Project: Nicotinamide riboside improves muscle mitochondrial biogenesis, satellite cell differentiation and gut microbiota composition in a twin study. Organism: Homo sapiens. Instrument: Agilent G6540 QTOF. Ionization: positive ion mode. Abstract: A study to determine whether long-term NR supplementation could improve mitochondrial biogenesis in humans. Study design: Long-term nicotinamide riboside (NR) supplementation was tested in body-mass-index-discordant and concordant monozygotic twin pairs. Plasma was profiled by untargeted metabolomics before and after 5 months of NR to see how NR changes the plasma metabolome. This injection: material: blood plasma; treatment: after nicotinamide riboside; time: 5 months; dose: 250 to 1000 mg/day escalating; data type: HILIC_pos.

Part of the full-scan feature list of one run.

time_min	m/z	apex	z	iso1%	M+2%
0.72	1366.834	1.8e3	-	-	-
0.72	826.596	1.5e3	-	-	-
0.72	89.060	8.8e2	-	-	-
0.72	738.542	8.5e2	-	-	-
0.73	722.514	2.2e3	-	-	-
0.73	1482.090	1.6e3	1	78	-
0.73	162.128	9.0e2	-	-	-
0.73	584.262	8.5e2	-	-	-
0.73	821.522	8.3e2	-	-	-
0.73	784.484	6.5e2	-	-	-
0.74	172.133	2.2e3	-	-	-
0.74	599.390	1.5e3	-	-	-
0.74	213.099	1.2e3	-	-	-
0.74	300.202	1.1e3	-	-	-
0.74	445.290	1.1e3	-	-	-
0.74	175.096	5.6e2	-	-	-
0.74	535.236	4.9e2	-	-	-
0.74	195.185	4.7e2	-	-	-
0.75	624.323	2.2e3	-	-	-
0.75	123.117	2.0e3	-	-	-
0.75	1522.092	1.7e3	1	96	-
0.75	467.301	1.5e3	-	-	-
0.75	533.443	9.6e2	-	-	-
0.75	665.300	7.0e2	-	-	-
0.75	1194.815	5.0e2	-	-	-
0.76	489.314	1.8e3	2	38	-
0.76	738.508	1.7e3	1	45	-
0.76	511.329	1.6e3	-	-	-
0.76	336.319	1.6e3	-	-	-
0.76	1498.089	1.1e3	1	93	-
0.76	702.535	1.0e3	-	-	-
0.76	1501.106	8.3e2	-	-	-
0.76	825.560	5.9e2	-	-	-
0.76	688.520	4.9e2	-	-	-
0.76	198.186	4.3e2	-	-	-
0.77	533.343	1.3e3	-	-	-
0.77	516.417	1.2e3	1	30	-
0.77	150.128	1.2e3	-	-	-
0.77	425.358	8.8e2	-	-	-
0.77	391.339	6.6e2	-	-	-
0.77	826.584	5.5e2	-	-	-
0.77	166.158	3.9e2	-	-	-
0.78	164.074	2.4e3	-	-	-
0.78	532.440	2.1e3	-	-	-
0.78	139.050	1.2e3	-	-	-
0.78	226.181	1.0e3	-	-	-
0.78	836.546	5.6e2	-	-	-
0.78	659.513	4.9e2	-	-	-
0.78	156.110	4.0e2	-	-	-
0.80	308.294	1.6e3	-	-	-
0.80	483.408	1.5e3	-	-	-
0.80	577.366	1.1e3	2	51	-
0.80	599.381	9.8e2	2	61	-
0.80	266.222	9.1e2	-	-	-
0.80	272.257	8.0e2	-	-	-
0.80	243.135	7.3e2	-	-	-
0.81	364.249	1.1e3	-	-	-
0.81	749.532	8.5e2	-	-	-
0.81	714.512	6.2e2	-	-	-
0.81	200.165	5.1e2	-	-	-
0.82	288.290	1.8e3	-	-	-
0.82	823.542	5.2e2	-	-	-
0.82	181.170	5.2e2	-	-	-
0.82	155.117	4.8e2	-	-	-
0.82	707.487	4.7e2	-	-	-
0.82	157.136	4.6e2	-	-	-
0.82	223.217	4.2e2	-	-	-
0.82	200.130	4.1e2	-	-	-
0.82	688.514	4.1e2	-	-	-
0.83	257.176	2.0e3	-	-	-
0.83	537.535	1.2e3	-	-	-
0.83	148.112	9.2e2	-	-	-
0.83	565.567	8.0e2	-	-	-
0.83	727.548	5.8e2	-	-	-
0.83	319.283	5.5e2	-	-	-
0.83	177.100	4.8e2	-	-	-
0.83	206.190	4.2e2	-	-	-
0.84	386.291	2.0e3	1	39	-
0.84	682.363	1.4e3	-	-	-
0.84	128.071	1.1e3	-	-	-
0.84	716.354	8.0e2	-	-	-
0.84	351.330	7.3e2	-	-	-
0.84	111.091	6.7e2	-	-	-
0.84	239.082	5.0e2	-	-	-
0.84	364.306	5.0e2	-	-	-
0.84	762.501	4.8e2	-	-	-
0.85	490.352	1.1e3	-	-	-
0.85	633.255	9.9e2	-	-	-
0.85	262.253	6.2e2	-	-	-
0.86	747.591	1.1e3	-	-	-
0.86	422.341	9.9e2	-	-	-
0.86	255.158	8.2e2	-	-	-
0.86	351.326	7.3e2	-	-	-
0.86	399.358	6.3e2	-	-	-
0.86	204.133	5.8e2	-	-	-
0.86	440.381	5.4e2	-	-	-
0.86	90.935	5.4e2	-	-	-
0.86	167.153	4.2e2	-	-	-
0.86	334.307	4.0e2	-	-	-
0.87	380.337	1.8e3	-	-	-
0.87	138.091	1.8e3	-	-	-
0.87	428.338	1.2e3	-	-	-
0.87	333.300	8.8e2	-	-	-
0.87	322.285	7.7e2	-	-	-
0.87	203.065	7.1e2	-	-	-
0.87	798.539	6.9e2	-	-	-
0.87	229.198	6.5e2	-	-	-
0.87	378.329	6.4e2	-	-	-
0.87	385.350	6.1e2	-	-	-
0.87	714.504	6.0e2	-	-	-
0.87	237.232	5.8e2	-	-	-
0.87	325.203	4.8e2	-	-	-
0.87	498.405	4.7e2	-	-	-
0.87	462.320	4.6e2	-	-	-
0.87	280.238	3.9e2	-	-	-
0.87	240.198	3.9e2	-	-	-
0.88	601.267	1.8e3	1	48	-
0.88	444.368	1.8e3	-	-	-
0.88	226.159	1.5e3	-	-	-
0.88	384.275	8.2e2	-	-	-
0.88	428.380	7.3e2	-	-	-
0.88	378.325	6.3e2	-	-	-
0.88	186.184	5.6e2	-	-	-
0.88	365.344	5.5e2	-	-	-
0.88	356.076	4.8e2	-	-	-
0.89	102.091	1.2e3	-	-	-
0.89	372.275	8.4e2	-	-	-
0.89	364.142	7.1e2	-	-	-
0.89	234.221	6.5e2	-	-	-
0.89	458.346	6.0e2	-	-	-
0.89	466.358	6.0e2	-	-	-
0.89	137.115	5.3e2	-	-	-
0.89	182.152	5.1e2	-	-	-
0.90	435.236	1.9e3	1	33	-
0.90	142.087	9.5e2	-	-	-
0.90	299.139	8.7e2	-	-	-
0.90	356.243	7.6e2	-	-	-
0.90	199.182	5.5e2	-	-	-
0.90	825.680	5.1e2	-	-	-
0.91	139.123	1.6e3	-	-	-
0.91	336.217	1.6e3	-	-	-
0.91	440.340	9.5e2	-	-	-
0.91	122.055	7.2e2	-	-	-
0.91	109.076	6.1e2	-	-	-
0.91	831.638	4.4e2	-	-	-
0.91	125.091	4.1e2	-	-	-
0.91	283.175	4.0e2	-	-	-
0.91	159.157	3.9e2	-	-	-
0.92	805.621	2.2e3	-	-	-
0.92	129.102	1.6e3	-	-	-
0.92	371.326	1.4e3	-	-	-
0.92	738.354	1.3e3	-	-	-
0.92	803.607	1.2e3	-	-	-
0.92	337.143	1.1e3	-	-	-
0.92	833.650	1.0e3	1	57	46
0.92	301.119	8.3e2	-	-	-
0.92	157.137	8.1e2	-	-	-
0.92	456.337	7.6e2	-	-	-
0.92	448.305	6.4e2	-	-	-
0.92	134.082	6.1e2	-	-	-
0.92	381.339	5.7e2	-	-	-
0.92	142.097	5.4e2	-	-	-
0.92	290.284	4.7e2	-	-	-
0.93	664.457	1.4e3	-	-	-
0.93	169.035	1.0e3	-	-	-
0.93	199.130	8.3e2	-	-	-
0.93	242.222	7.2e2	-	-	-
0.93	777.589	6.6e2	1	73	-
0.93	453.347	5.4e2	-	-	-
0.93	827.690	5.3e2	-	-	-
0.93	791.606	4.1e2	-	-	-
0.94	771.634	1.5e3	-	-	-
0.94	466.247	1.4e3	2	53	-
0.94	213.123	1.2e3	-	-	-
0.94	285.298	8.7e2	-	-	-
0.94	454.372	5.9e2	-	-	-
0.94	372.338	4.4e2	-	-	-
0.94	156.113	4.0e2	-	-	-
0.95	172.133	2.2e3	-	-	-
0.95	779.604	1.4e3	-	-	-
0.95	229.143	1.3e3	-	-	-
0.95	490.228	7.5e2	-	-	-
0.95	195.147	6.9e2	-	-	-
0.95	251.128	6.1e2	-	-	-
0.95	59.060	5.9e2	-	-	-
0.95	496.170	5.4e2	-	-	-
0.95	849.625	5.1e2	-	-	-
0.96	781.617	1.9e3	-	-	-
0.96	812.612	1.2e3	-	-	-
0.96	451.165	1.2e3	-	-	-
0.96	804.609	7.4e2	-	-	-
0.96	230.176	6.0e2	-	-	-
0.96	366.371	3.8e2	-	-	-
0.97	412.306	2.2e3	-	-	-
0.97	743.603	1.8e3	-	-	-
0.97	227.174	1.7e3	-	-	-
0.97	244.192	1.6e3	-	-	-
0.97	753.587	1.5e3	1	41	-
0.97	744.599	1.5e3	-	-	-
0.97	212.144	1.4e3	-	-	-
0.97	316.322	7.7e2	-	-	-
0.97	122.081	7.5e2	-	-	-
0.97	193.142	7.0e2	-	-	-
0.97	358.094	6.4e2	-	-	-
0.97	538.539	6.3e2	-	-	-
0.97	153.101	5.1e2	-	-	-
0.97	213.195	5.0e2	-	-	-
0.98	350.326	2.3e3	-	-	-
0.98	751.572	1.4e3	1	59	-
0.98	395.357	1.3e3	-	-	-
0.98	745.614	1.3e3	-	-	-
0.98	210.159	7.0e2	-	-	-
0.98	213.141	6.9e2	-	-	-
0.98	243.207	6.7e2	-	-	-
0.98	356.243	5.8e2	-	-	-
0.98	754.535	4.9e2	-	-	-
0.98	172.094	4.8e2	-	-	-
0.98	665.459	4.2e2	-	-	-
0.98	337.326	4.0e2	-	-	-
0.99	241.093	2.0e3	-	-	-
0.99	364.342	1.8e3	-	-	-
0.99	105.954	1.4e3	-	-	-
0.99	331.235	9.5e2	-	-	-
0.99	301.116	7.0e2	-	-	-
0.99	168.122	6.4e2	-	-	-
0.99	773.639	5.2e2	-	-	-
0.99	614.385	3.8e2	-	-	-
1.00	384.347	1.8e3	-	-	-
1.00	410.290	1.1e3	-	-	-
1.00	428.332	8.6e2	-	-	-
1.00	767.548	8.0e2	-	-	-
1.00	746.606	6.8e2	-	-	-
1.00	257.222	6.7e2	-	-	-
1.00	240.232	6.4e2	-	-	-
1.00	309.298	5.9e2	-	-	-
1.00	713.563	5.3e2	-	-	-
1.01	522.378	1.9e3	1	36	-
1.01	723.541	1.8e3	-	-	-
1.01	830.437	4.4e2	-	-	-
1.02	1432.156	6.9e2	1	66	57
1.02	1430.136	5.4e2	1	69	-
1.02	803.497	3.9e2	-	-	-
1.03	1404.126	2.0e3	1	78	90
1.03	680.426	7.5e2	-	-	-
1.03	826.428	5.2e2	-	-	-
1.03	1487.161	4.0e2	-	-	-
1.03	800.474	3.9e2	-	-	-
1.04	384.274	1.8e3	-	-	-
1.04	1402.110	6.4e2	1	101	-
1.04	489.318	5.3e2	-	-	-
1.04	793.467	5.1e2	-	-	-
1.04	1392.121	4.6e2	-	-	-
1.04	395.210	4.0e2	-	-	-
1.05	227.128	1.3e3	-	-	-
1.05	739.515	1.1e3	1	66	-
1.05	102.065	1.1e3	-	-	-
1.05	779.537	9.6e2	-	-	-
1.05	724.543	9.3e2	-	-	-
1.05	131.161	5.0e2	-	-	-
1.05	443.334	4.8e2	-	-	-
1.06	699.544	2.0e3	1	63	-
1.06	707.492	8.3e2	-	-	-
1.06	124.999	7.5e2	-	-	-
1.06	1376.088	7.0e2	1	93	-
1.06	105.033	6.5e2	-	-	-
1.06	374.289	5.2e2	-	-	-
1.06	202.179	4.9e2	-	-	-
1.06	223.215	4.3e2	-	-	-
1.06	803.664	4.1e2	1	52	-
1.07	394.207	9.3e2	-	-	-
1.07	621.497	7.1e2	1	36	-
1.07	792.459	6.1e2	-	-	-
1.07	283.176	4.3e2	-	-	-
1.07	764.430	4.1e2	-	-	-
1.07	125.089	4.0e2	-	-	-
1.08	356.192	7.9e2	-	-	-
1.08	698.535	7.3e2	-	-	-
1.08	503.990	6.1e2	-	-	-
1.08	1350.080	4.7e2	-	-	-
1.08	422.350	4.6e2	-	-	-
1.09	678.550	1.6e3	-	-	-
1.09	248.168	1.2e3	-	-	-
1.09	713.498	9.2e2	1	57	-
1.09	227.154	8.7e2	-	-	-
1.09	398.374	8.1e2	-	-	-
1.09	322.287	7.8e2	-	-	-
1.09	378.324	6.7e2	-	-	-
1.09	262.253	5.4e2	-	-	-
1.09	829.675	5.3e2	1	61	-
1.10	659.514	6.9e2	-	-	-
1.10	533.005	6.7e2	3	85	-
1.10	672.522	5.7e2	-	-	-
1.10	59.060	4.5e2	-	-	-
1.10	695.507	4.5e2	-	-	-
1.10	484.383	4.1e2	-	-	-
1.11	488.276	1.3e3	-	-	-
1.11	697.524	1.1e3	-	-	-
1.11	659.509	1.1e3	-	-	-
1.11	370.248	8.7e2	-	-	-
1.11	377.187	8.6e2	-	-	-
1.11	312.156	5.2e2	-	-	-
1.11	538.539	4.1e2	-	-	-
1.11	711.487	3.9e2	-	-	-
1.11	572.458	3.8e2	-	-	-
1.12	288.290	2.0e3	-	-	-
1.12	562.355	7.9e2	-	-	-
1.12	171.149	6.1e2	-	-	-
1.12	111.091	5.9e2	-	-	-
1.12	242.220	5.5e2	-	-	-
1.12	742.569	3.9e2	-	-	-
1.13	330.227	1.2e3	-	-	-
1.13	164.103	1.1e3	-	-	-
1.13	547.683	6.3e2	-	-	-
1.13	195.185	5.7e2	-	-	-
1.13	563.023	5.6e2	-	-	-
1.14	245.093	8.3e2	-	-	-
1.14	732.550	7.3e2	-	-	-
1.14	203.064	7.1e2	-	-	-
1.14	378.328	5.5e2	-	-	-
1.14	213.196	5.1e2	-	-	-
1.14	344.230	5.0e2	-	-	-
1.14	319.284	4.3e2	-	-	-
1.14	366.318	4.1e2	-	-	-
1.15	588.365	1.6e3	-	-	-
1.15	282.279	7.7e2	-	-	-
1.15	633.495	7.6e2	-	-	-
1.15	315.266	7.5e2	-	-	-
1.15	577.029	6.5e2	-	-	-
1.15	309.295	4.6e2	-	-	-
1.15	708.499	4.4e2	-	-	-
1.15	90.935	4.2e2	-	-	-
1.16	626.303	1.4e3	-	-	-
1.16	74.096	8.3e2	-	-	-
1.16	199.083	6.3e2	-	-	-
1.16	391.284	6.2e2	-	-	-
1.16	213.140	5.3e2	-	-	-
1.17	606.717	6.7e2	-	-	-
1.17	608.461	6.2e2	-	-	-
1.17	272.235	5.5e2	-	-	-
1.17	358.091	5.1e2	-	-	-
1.17	585.377	4.8e2	-	-	-
1.17	155.117	4.7e2	-	-	-
1.17	584.263	4.5e2	-	-	-
1.17	592.042	4.0e2	-	-	-
1.17	796.523	3.9e2	-	-	-
1.17	744.583	3.8e2	-	-	-
1.18	302.198	1.9e3	-	-	-
1.18	346.259	1.4e3	-	-	-
1.18	425.367	1.0e3	-	-	-
1.18	100.076	6.9e2	-	-	-
1.18	174.150	6.1e2	-	-	-
1.18	181.170	4.5e2	-	-	-
1.18	408.330	4.2e2	-	-	-
1.19	100.112	1.4e3	-	-	-
1.19	114.055	1.1e3	-	-	-
1.19	116.107	7.8e2	-	-	-
1.19	226.181	6.7e2	-	-	-
1.19	746.561	4.6e2	-	-	-
1.19	498.401	4.1e2	-	-	-
1.20	566.322	1.3e3	-	-	-
1.20	676.281	1.3e3	1	34	-
1.20	606.450	9.4e2	-	-	-
1.20	538.388	8.4e2	-	-	-
1.20	617.465	7.9e2	1	62	-
1.20	266.221	5.4e2	-	-	-
1.20	237.232	5.3e2	-	-	-
1.20	385.349	5.2e2	-	-	-
1.20	513.820	5.2e2	-	-	-
1.20	64.015	4.2e2	-	-	-
1.20	429.339	4.1e2	-	-	-
1.20	170.128	4.1e2	-	-	-
1.21	562.327	2.0e3	1	29	-
1.21	536.369	8.6e2	-	-	-
1.21	602.348	5.6e2	-	-	-
1.21	688.521	4.8e2	-	-	-
1.21	214.181	4.4e2	-	-	-
1.21	745.591	3.9e2	-	-	-
1.22	1067.702	2.3e3	1	73	-
1.22	613.257	1.0e3	-	-	-
1.22	580.432	9.6e2	-	-	-
1.22	229.199	7.0e2	-	-	-
1.22	210.160	6.3e2	-	-	-
1.22	402.285	6.1e2	-	-	-
1.22	168.123	5.9e2	-	-	-
1.22	122.053	5.4e2	-	-	-
1.22	623.285	4.3e2	-	-	-
1.22	472.376	4.2e2	-	-	-
1.22	1281.930	4.2e2	-	-	-
1.22	1023.677	4.1e2	-	-	-
1.22	710.206	4.1e2	-	-	-
1.22	185.165	4.1e2	-	-	-
1.23	239.149	9.6e2	-	-	-
1.23	594.488	7.1e2	-	-	-
1.23	732.344	5.9e2	-	-	-
1.23	172.098	5.0e2	-	-	-
1.23	109.075	4.7e2	-	-	-
1.23	178.160	4.1e2	-	-	-
1.24	560.312	2.2e3	1	39	-
1.24	244.192	1.6e3	-	-	-
1.24	611.240	1.3e3	-	-	-
